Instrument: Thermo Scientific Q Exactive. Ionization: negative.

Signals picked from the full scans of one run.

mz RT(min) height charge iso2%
245.066 12.97 2.3e5 - -
260.058 12.97 7.7e5 - -
74.024 12.97 5.3e5 - -
259.062 12.97 1.9e5 - -
133.064 12.98 3.7e5 - -
141.071 12.98 2.3e5 - -
402.028 12.98 1.3e6 1 7
225.004 12.98 8.0e5 - -
126.905 12.98 3.4e5 - -
294.013 12.98 3.1e5 - -
608.079 12.98 2.8e5 1 -
138.971 12.98 1.9e5 - -
233.992 12.98 1.8e5 - -
302.534 12.99 1.2e6 2 -
252.915 12.99 4.9e5 - -
293.018 12.99 3.6e5 - -
628.056 12.99 2.4e5 1 -
238.000 12.99 2.1e5 - -
607.077 13.00 1.0e6 - -
118.942 13.00 7.6e5 - -
97.959 13.00 7.3e5 - -
178.963 13.00 6.9e5 - -
129.019 13.00 4.6e5 - -
133.062 13.00 3.2e5 - -
132.964 13.00 2.8e5 - -
195.927 13.00 1.9e5 - -
200.945 13.00 1.8e5 - -
140.962 13.00 1.7e5 - -
174.937 13.00 1.1e6 - -
216.909 13.00 1.0e6 - -
196.885 13.00 8.4e5 - -
144.078 13.00 8.2e5 1 -
88.988 13.00 6.7e5 - -
241.994 13.00 3.8e5 - -
259.839 13.00 3.1e5 - -
160.061 13.01 1.2e6 1 -
72.009 13.01 2.9e5 - -
118.009 13.01 2.2e5 - -
387.035 13.01 1.8e5 - -
535.037 13.04 3.3e5 - -
